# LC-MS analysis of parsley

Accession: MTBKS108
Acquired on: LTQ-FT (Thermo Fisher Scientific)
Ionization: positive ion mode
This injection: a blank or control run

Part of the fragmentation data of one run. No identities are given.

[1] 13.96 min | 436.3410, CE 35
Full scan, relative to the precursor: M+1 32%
{"mass": [148.9306, 278.9074, 390.9392, 417.9349],
 "abundance": [0.032, 0.028, 1.000, 0.015]}

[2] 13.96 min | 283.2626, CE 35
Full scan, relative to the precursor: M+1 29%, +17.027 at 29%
{"mass": [92.9783, 94.9861, 97.0906, 106.9593, 109.0359, 121.0435, 123.0733, 126.9396, 135.0719, 137.1381, 149.1125, 151.0665, 163.1152, 169.1304, 177.1101, 191.1684, 213.1780, 237.0615, 241.0583, 247.1841, 265.1563, 267.1194],
 "abundance": [0.070, 0.204, 0.125, 0.044, 0.150, 0.111, 0.109, 0.076, 0.167, 0.065, 0.129, 0.075, 0.116, 0.062, 0.084, 0.056, 0.067, 0.056, 0.098, 0.419, 1.000, 0.075]}

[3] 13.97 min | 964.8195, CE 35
{"mass": [937.9252, 946.6596, 957.3909],
 "abundance": [0.733, 1.000, 0.793]}

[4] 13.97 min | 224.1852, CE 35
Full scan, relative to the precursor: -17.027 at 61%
{"mass": [153.9885, 165.0271, 174.1562, 177.8332, 178.9927, 182.9469, 189.2344, 191.9734, 200.9309, 203.8982, 205.9763, 207.0681, 208.0272, 210.1023],
 "abundance": [0.027, 0.010, 0.011, 0.069, 0.016, 0.558, 0.015, 0.050, 0.021, 0.024, 0.137, 1.000, 0.132, 0.010]}

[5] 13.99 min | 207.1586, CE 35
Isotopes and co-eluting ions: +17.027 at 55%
{"mass": [88.9113, 100.9953, 105.1065, 106.9847, 109.0358, 123.0009, 133.0118, 145.0434, 149.1534, 151.0684, 161.0105, 163.0847, 165.1479, 176.8765, 189.1384, 191.1265],
 "abundance": [0.223, 0.021, 0.013, 0.036, 0.013, 0.015, 0.418, 0.321, 0.011, 1.000, 0.019, 0.011, 0.015, 0.014, 0.114, 0.028]}

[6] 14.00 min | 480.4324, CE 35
{"mass": [330.0907, 382.3652, 400.0534, 417.0262, 435.1823, 436.4926, 439.0612, 444.0534, 451.7993, 462.6585, 464.9389],
 "abundance": [0.160, 0.392, 0.238, 0.425, 0.456, 0.140, 0.351, 0.376, 0.149, 1.000, 0.194]}

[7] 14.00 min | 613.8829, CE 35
{"mass": [286.9030, 357.3029, 575.4882, 597.4735],
 "abundance": [0.536, 0.259, 0.193, 1.000]}

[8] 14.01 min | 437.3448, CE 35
{"mass": [149.0547, 150.1427, 243.2346, 267.1062, 279.7896, 291.2612, 327.2126, 377.7750, 390.9426, 392.0014, 401.4583, 402.8212, 405.0769, 418.8040, 422.8376],
 "abundance": [0.022, 0.016, 0.013, 0.038, 0.028, 0.015, 0.029, 0.027, 0.191, 1.000, 0.010, 0.016, 0.016, 0.048, 0.012]}

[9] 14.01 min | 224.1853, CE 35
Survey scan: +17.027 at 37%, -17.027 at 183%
{"mass": [172.1648, 177.1697, 178.0534, 180.1184, 182.8944, 192.0241, 204.0277, 205.9877, 207.1321, 208.1320, 209.9395],
 "abundance": [0.016, 0.011, 0.055, 0.025, 0.657, 0.054, 0.025, 0.094, 1.000, 0.160, 0.019]}

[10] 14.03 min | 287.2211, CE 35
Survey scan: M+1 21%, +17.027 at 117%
{"mass": [111.1022, 124.9131, 156.9655, 174.9116, 187.1986, 189.0508, 199.1381, 213.1739, 214.9817, 217.2351, 222.9543, 224.9835, 227.1721, 231.0076, 241.2356, 243.1820, 246.0641, 255.2315, 269.2645, 270.0836, 271.2365, 281.1974],
 "abundance": [0.093, 0.138, 0.137, 0.262, 0.172, 0.136, 0.425, 0.114, 0.090, 0.087, 0.208, 0.623, 0.128, 0.194, 0.162, 0.113, 0.248, 0.154, 1.000, 0.169, 0.114, 0.157]}

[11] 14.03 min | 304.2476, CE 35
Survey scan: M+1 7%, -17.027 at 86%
{"mass": [172.1644, 199.1504, 218.8948, 228.1958, 258.3035, 259.1027, 261.0604, 262.9686, 280.6912, 281.3390, 285.7901, 286.7282],
 "abundance": [0.029, 0.096, 0.015, 0.023, 0.035, 0.022, 0.015, 0.246, 0.071, 0.010, 0.025, 1.000]}

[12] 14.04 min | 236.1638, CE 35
{"mass": [150.9893, 166.0189, 180.1043, 221.2288],
 "abundance": [0.090, 1.000, 0.014, 0.027]}

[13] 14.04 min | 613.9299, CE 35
{"mass": [533.8141, 567.2257, 596.0028],
 "abundance": [0.910, 0.669, 1.000]}

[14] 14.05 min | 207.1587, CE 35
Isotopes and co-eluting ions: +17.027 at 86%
{"mass": [88.9662, 101.1032, 106.9966, 118.9274, 123.1426, 133.0685, 145.0247, 151.0297, 160.9582, 163.1378, 176.9782, 179.1220, 189.0200, 190.9881, 193.0514],
 "abundance": [0.230, 0.012, 0.032, 0.018, 0.012, 0.471, 0.302, 1.000, 0.014, 0.011, 0.036, 0.013, 0.085, 0.020, 0.011]}

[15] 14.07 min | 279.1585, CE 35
{"mass": [148.9768, 161.0175, 166.9504, 201.1706, 204.8851, 207.0180, 221.1687, 223.2094, 237.7979, 243.3087, 250.9521, 261.0162],
 "abundance": [0.284, 0.011, 0.037, 0.013, 1.000, 0.012, 0.023, 0.015, 0.023, 0.017, 0.021, 0.079]}

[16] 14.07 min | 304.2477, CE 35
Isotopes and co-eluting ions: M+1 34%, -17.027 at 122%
{"mass": [115.1089, 151.0486, 165.1379, 177.2105, 191.1394, 199.1063, 228.1326, 240.9854, 258.0744, 259.0817, 262.8432, 263.8538, 274.0438, 286.1419, 286.9296],
 "abundance": [0.014, 0.014, 0.016, 0.015, 0.010, 0.104, 0.026, 0.023, 0.044, 0.032, 0.565, 0.014, 0.011, 0.209, 1.000]}

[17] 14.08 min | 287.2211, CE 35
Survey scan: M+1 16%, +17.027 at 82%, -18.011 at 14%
{"mass": [111.0329, 148.9879, 158.9801, 174.9044, 187.0295, 189.0881, 199.0320, 213.2333, 214.7594, 223.0755, 225.0019, 226.0701, 227.1652, 229.2809, 231.1041, 242.8589, 245.3064, 246.0302, 254.9557, 259.1984, 269.2804, 270.1973],
 "abundance": [0.279, 0.116, 0.097, 0.565, 0.455, 0.104, 0.154, 0.174, 0.259, 0.462, 0.644, 0.138, 0.105, 0.213, 0.259, 0.109, 0.163, 0.141, 0.303, 0.111, 1.000, 0.114]}

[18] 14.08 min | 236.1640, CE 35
{"mass": [150.9481, 166.0216, 180.1543, 221.2388],
 "abundance": [0.088, 1.000, 0.014, 0.036]}

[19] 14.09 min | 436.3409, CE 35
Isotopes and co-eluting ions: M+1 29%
{"mass": [148.9749, 261.9515, 338.9682, 345.0264, 350.1966, 381.2702, 390.9436, 392.0785, 410.6555, 419.0841, 420.1361],
 "abundance": [0.056, 0.021, 0.030, 0.017, 0.016, 0.019, 0.245, 1.000, 0.023, 0.036, 0.019]}

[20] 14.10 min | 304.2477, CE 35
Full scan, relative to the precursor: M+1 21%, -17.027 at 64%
{"mass": [109.1082, 199.2069, 218.8343, 256.0211, 258.1775, 258.9202, 262.0789, 262.8977, 271.9302, 286.1825, 286.8651, 289.2316, 292.2213],
 "abundance": [0.016, 0.131, 0.030, 0.013, 0.065, 0.055, 0.020, 0.361, 0.024, 0.424, 1.000, 0.020, 0.023]}

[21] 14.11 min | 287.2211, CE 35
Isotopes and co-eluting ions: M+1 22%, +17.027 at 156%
{"mass": [94.9181, 125.0777, 134.9960, 137.0932, 158.9083, 161.0418, 174.9749, 177.0585, 186.9101, 190.8260, 202.9976, 217.1336, 222.8551, 225.0637, 227.0158, 231.2102, 241.0432, 245.2158, 259.1541, 269.1652, 269.9806, 280.1865],
 "abundance": [0.078, 0.255, 0.114, 0.065, 0.127, 0.156, 0.673, 0.101, 0.095, 0.087, 0.229, 0.152, 0.235, 0.632, 0.125, 0.078, 0.189, 0.196, 0.202, 1.000, 0.217, 0.075]}

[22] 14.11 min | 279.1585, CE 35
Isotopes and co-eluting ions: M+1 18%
{"mass": [148.9458, 166.9351, 179.0548, 192.9545, 201.0826, 204.2120, 204.9132, 222.9360, 235.0113, 236.9675, 237.7479, 243.2708, 261.2499],
 "abundance": [0.344, 0.049, 0.012, 0.015, 0.011, 0.073, 1.000, 0.037, 0.030, 0.021, 0.013, 0.011, 0.085]}

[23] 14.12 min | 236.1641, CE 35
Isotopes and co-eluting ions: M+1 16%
{"mass": [151.0687, 165.9866, 180.1804, 221.2013],
 "abundance": [0.096, 1.000, 0.011, 0.036]}

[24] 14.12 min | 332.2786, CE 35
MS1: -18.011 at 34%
{"mass": [98.9123, 199.1411, 231.9948, 253.9196, 255.2710, 256.2485, 261.8019, 269.0089, 272.0062, 273.0792, 276.2975, 285.9474, 287.6898, 290.9445, 296.9958, 298.1130, 299.7081, 305.0415, 305.8003, 313.9584, 314.7788, 317.3298],
 "abundance": [0.076, 0.038, 0.038, 0.196, 0.191, 0.135, 0.065, 0.183, 0.074, 0.143, 0.046, 0.368, 0.058, 0.397, 0.075, 0.107, 0.074, 0.121, 0.058, 1.000, 0.337, 0.054]}

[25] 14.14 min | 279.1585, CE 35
{"mass": [149.0479, 166.9747, 201.2128, 204.8599, 221.0672, 223.1620, 237.1911, 238.0405, 261.1835],
 "abundance": [0.253, 0.065, 0.011, 1.000, 0.016, 0.017, 0.020, 0.012, 0.038]}

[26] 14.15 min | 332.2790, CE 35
{"mass": [122.9279, 190.0308, 205.8692, 253.9493, 256.0979, 260.1736, 268.8842, 272.2743, 286.0288, 287.0994, 289.0261, 289.8709, 290.9205, 297.2594, 300.1366, 308.2632, 311.8599, 313.9442, 314.8353, 317.3480, 318.1170],
 "abundance": [0.152, 0.275, 0.103, 0.127, 0.607, 0.165, 0.435, 0.263, 0.940, 0.643, 0.361, 0.250, 0.745, 0.129, 1.000, 0.128, 0.177, 0.950, 0.713, 0.386, 0.398]}

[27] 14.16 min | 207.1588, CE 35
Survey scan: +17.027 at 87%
{"mass": [89.0084, 100.9291, 118.9395, 122.8973, 132.9581, 144.9934, 151.0516, 160.9956, 163.0286, 165.1079, 177.0822, 189.0067, 191.0434],
 "abundance": [0.224, 0.027, 0.022, 0.017, 0.567, 0.339, 1.000, 0.028, 0.033, 0.012, 0.040, 0.117, 0.013]}

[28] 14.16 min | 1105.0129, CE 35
{"mass": [1084.5464],
 "abundance": [1.000]}

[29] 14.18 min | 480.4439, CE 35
{"mass": [373.2379, 381.8157, 405.7973, 416.1452, 418.7623, 434.2560, 438.9323, 442.0699, 445.1732, 462.6569],
 "abundance": [0.406, 0.262, 0.430, 0.213, 0.224, 0.517, 0.302, 0.299, 0.460, 1.000]}

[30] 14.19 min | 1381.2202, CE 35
{"mass": [1381.5366],
 "abundance": [1.000]}
